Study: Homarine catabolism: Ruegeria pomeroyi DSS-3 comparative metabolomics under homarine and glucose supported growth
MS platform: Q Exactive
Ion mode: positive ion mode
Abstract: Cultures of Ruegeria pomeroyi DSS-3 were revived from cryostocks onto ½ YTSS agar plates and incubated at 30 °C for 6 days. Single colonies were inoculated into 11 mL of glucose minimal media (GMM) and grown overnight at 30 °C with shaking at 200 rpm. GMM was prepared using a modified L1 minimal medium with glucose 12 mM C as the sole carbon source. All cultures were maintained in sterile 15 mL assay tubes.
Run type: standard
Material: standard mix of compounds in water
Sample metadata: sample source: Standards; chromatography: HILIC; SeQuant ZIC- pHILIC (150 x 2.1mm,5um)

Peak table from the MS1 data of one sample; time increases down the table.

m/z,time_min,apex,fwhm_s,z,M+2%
75.0560,12.42,1.1e5,7,-,-
250.1778,12.42,3.2e4,75,-,-
337.9276,12.42,1.9e4,25,-,-
193.0949,12.42,1.7e4,33,-,-
462.9487,12.42,1.5e4,20,-,-
330.0229,12.44,2.0e4,16,-,-
147.9837,12.44,1.7e4,106,-,-
108.0575,12.44,1.6e4,20,-,-
288.9964,12.46,1.5e5,19,1,-
112.0621,12.46,6.6e4,17,-,-
365.0326,12.46,2.0e4,21,-,-
304.9703,12.47,3.6e4,19,-,-
259.9504,12.47,2.0e4,49,-,-
300.9768,12.49,5.8e4,32,-,-
349.0550,12.49,3.3e4,22,-,-
356.8805,12.49,2.5e4,20,-,-
218.9365,12.49,2.4e4,22,-,-
164.1364,12.49,1.5e4,110,-,-
97.0514,12.49,1.4e4,5,-,-
60.0582,12.51,1.3e5,8,-,-
105.0427,12.51,8.1e4,28,-,-
278.9031,12.51,3.7e4,35,-,-
277.0969,12.51,2.9e4,56,-,-
96.0561,12.51,2.8e4,19,-,-
100.0761,12.52,1.1e5,48,-,-
308.0284,12.52,2.8e4,31,-,-
352.9676,12.52,2.1e4,21,-,-
198.9497,12.54,1.5e4,25,-,-
330.9856,12.57,4.7e4,23,-,-
290.9928,12.57,1.6e4,25,-,-
252.0455,12.59,2.6e4,33,-,-
106.0527,12.59,1.5e4,7,-,-
253.0083,12.61,7.7e4,23,-,-
236.0718,12.61,4.0e4,57,-,-
75.0560,12.62,1.1e5,28,-,-
141.0004,12.62,6.7e4,46,-,-
360.9962,12.64,6.8e4,22,-,-
263.0985,12.64,4.3e4,12,-,-
105.0702,12.64,4.2e4,20,-,-
382.9781,12.64,2.9e4,22,-,-
631.1126,12.64,2.0e4,14,-,-
157.1700,12.64,2.0e4,92,-,-
213.0159,12.65,6.7e4,17,-,-
161.1285,12.65,3.2e4,72,-,-
106.0528,12.65,1.7e4,8,-,-
97.0289,12.67,1.6e5,21,-,-
248.0530,12.67,5.4e4,20,-,-
339.0143,12.67,1.6e4,21,-,-
274.9904,12.69,2.8e4,20,-,-
399.1445,12.71,6.3e4,41,-,-
406.1193,12.71,6.0e4,14,1,-
116.0110,12.71,4.5e4,17,-,-
231.0264,12.71,3.8e4,16,-,-
387.0873,12.71,2.8e4,13,-,-
422.0968,12.71,2.4e4,13,-,-
707.2208,12.71,2.1e4,11,-,-
85.0290,12.71,1.8e4,16,-,-
298.9929,12.71,1.7e4,19,-,-
381.0794,12.72,1.6e5,13,1,-
176.9615,12.72,5.9e4,20,-,-
576.1932,12.72,2.8e4,12,-,-
449.0879,12.72,2.2e4,14,-,-
309.0038,12.72,1.7e4,15,-,-
325.1129,12.72,1.6e4,12,-,-
625.1345,12.72,1.5e4,13,-,-
98.9846,12.74,1.7e5,19,-,-
405.0852,12.74,2.5e4,13,-,-
208.0442,12.74,2.0e4,13,-,-
225.0158,12.74,1.8e4,14,-,-
356.0407,12.74,1.8e4,17,-,-
262.0405,12.74,1.6e4,15,-,-
283.0188,12.75,1.5e5,20,-,-
305.0008,12.75,4.1e4,20,-,-
324.0329,12.75,1.5e4,18,-,-
140.0107,12.77,7.2e4,21,-,-
492.0346,12.77,2.8e4,21,-,-
279.0670,12.77,1.8e4,19,-,-
180.0866,12.79,3.2e4,17,-,-
506.0141,12.79,2.3e4,18,-,-
450.0201,12.80,3.4e4,20,-,-
491.0328,12.82,1.1e5,20,-,-
122.0270,12.82,2.3e4,37,-,-
217.0887,12.82,1.5e4,115,-,-
493.0311,12.84,1.6e4,16,-,-
156.0325,12.89,2.0e4,37,-,-
293.9859,12.89,1.7e4,35,-,-
106.0528,12.89,1.6e4,11,-,-
250.8968,12.92,1.7e4,31,-,-
116.0022,12.93,1.5e4,81,-,-
308.9618,12.95,2.7e4,35,-,-
60.0582,13.00,1.5e5,28,-,-
273.9522,13.02,4.1e4,36,-,-
106.0527,13.02,1.6e4,7,-,-
156.1383,13.02,1.4e4,91,-,-
275.9492,13.04,1.7e4,34,-,-
151.1311,13.04,1.7e4,69,-,-
105.0702,13.05,3.4e4,23,-,-
60.0674,13.05,2.7e4,49,-,-
605.0141,13.05,1.6e4,19,-,-
72.0451,13.07,1.6e4,49,-,-
589.0462,13.08,1.6e5,17,1,-
422.0358,13.10,1.1e5,16,1,-
567.0623,13.10,3.2e4,17,1,-
106.0526,13.10,2.0e4,4,-,-
448.0511,13.10,1.8e4,16,-,-
141.0004,13.12,6.7e4,29,-,-
667.0209,13.13,1.8e4,19,-,-
106.0526,13.13,1.6e4,5,-,-
586.0936,13.15,4.2e4,17,-,-
611.0267,13.17,4.8e4,16,1,-
117.1138,13.18,1.9e4,32,-,-
198.9496,13.23,1.6e4,54,-,-
106.0529,13.25,1.8e4,32,-,-
96.9578,13.25,1.7e4,94,-,-
123.0073,13.25,1.5e4,48,-,-
330.9436,13.25,1.5e4,32,-,-
143.0484,13.26,3.8e4,118,-,-
316.9634,13.26,1.6e4,33,-,-
234.9228,13.28,5.3e4,35,-,-
294.9813,13.28,4.8e4,34,-,-
314.9661,13.28,3.2e4,35,-,-
105.0701,13.28,2.9e4,8,-,-
313.9321,13.28,2.2e4,34,-,-
210.9438,13.28,2.0e4,18,-,-
232.9257,13.30,1.5e5,36,-,-
292.9842,13.30,9.0e4,36,-,-
442.8623,13.30,1.7e4,16,-,-
224.0781,13.31,2.2e4,40,-,-
248.8997,13.33,3.3e4,35,-,-
254.9077,13.33,2.7e4,32,-,-
88.0221,13.33,1.6e4,43,-,-
152.0567,13.38,8.8e4,20,-,-
245.0566,13.38,4.7e4,36,-,-
366.0698,13.38,2.0e4,13,-,-
342.0028,13.38,1.5e4,14,-,-
162.9291,13.40,1.7e4,54,-,-
144.9274,13.41,3.8e4,43,-,-
427.0612,13.41,3.5e4,13,-,-
105.0702,13.41,3.2e4,5,-,-
140.0371,13.41,2.5e4,14,-,-
442.0426,13.43,4.6e4,16,-,-
464.0248,13.43,3.4e4,16,-,-
128.9536,13.45,1.3e5,57,-,-
386.0470,13.45,1.3e5,18,1,-
278.9945,13.45,9.5e4,46,-,-
141.0004,13.45,6.2e4,11,-,-
82.0143,13.45,4.3e4,107,-,-
120.9725,13.45,4.0e4,41,-,-
339.0144,13.45,3.2e4,19,-,-
186.9441,13.45,2.9e4,37,-,-
299.9428,13.45,2.9e4,43,-,-
280.9903,13.45,2.8e4,34,-,-
329.2798,13.45,1.5e4,48,-,-
102.1281,13.46,7.8e4,32,-,-
322.0163,13.46,5.0e4,35,-,-
408.0290,13.46,2.9e4,16,-,-
149.0597,13.46,2.2e4,48,-,-
346.0148,13.46,2.1e4,17,-,-
161.9989,13.46,1.6e4,15,-,-
122.0065,13.48,8.7e4,85,-,-
340.0104,13.48,1.8e4,11,-,-
155.1179,13.48,1.5e4,96,-,-
225.0157,13.49,1.6e5,17,-,-
127.0391,13.49,1.5e5,18,1,-
261.0370,13.49,1.5e5,18,-,-
320.0208,13.49,1.1e5,38,-,-
140.0107,13.49,6.0e4,18,-,-
360.9961,13.49,5.7e4,19,-,-
305.0007,13.49,5.1e4,15,-,-
298.9927,13.49,2.0e4,17,-,-
203.9557,13.49,1.7e4,33,-,-
302.9929,13.49,1.6e4,9,-,-
99.0445,13.51,1.8e4,23,-,-
60.0582,13.53,1.6e5,28,-,-
98.9846,13.53,1.2e5,16,-,-
141.0003,13.53,6.9e4,13,-,-
551.9541,13.53,3.9e4,15,-,-
324.0328,13.53,3.2e4,17,-,-
109.0288,13.53,2.2e4,21,-,-
167.1067,13.53,1.8e4,45,-,-
243.0264,13.55,9.7e4,18,-,-
207.0053,13.55,7.7e4,16,-,-
654.0607,13.55,2.3e4,21,-,-
144.1384,13.55,1.8e4,21,-,-
572.9973,13.56,3.9e4,14,-,-
105.0702,13.56,3.0e4,46,-,-
382.9780,13.56,2.7e4,16,-,-
62.9825,13.58,5.8e4,87,-,-
84.9118,13.58,2.3e4,19,-,-
181.0477,13.58,2.0e4,15,-,-
766.0632,13.59,4.9e4,14,-,-
78.9563,13.59,2.2e4,66,-,-
124.0040,13.59,1.7e4,61,-,-
152.1070,13.59,1.5e4,17,-,-
131.1180,13.59,1.5e4,113,-,-
508.0031,13.61,7.6e4,20,-,-
372.5449,13.61,5.4e4,16,-,-
197.0085,13.61,4.2e4,55,-,-
181.0307,13.61,3.5e4,58,-,-
143.0109,13.61,2.1e4,21,-,-
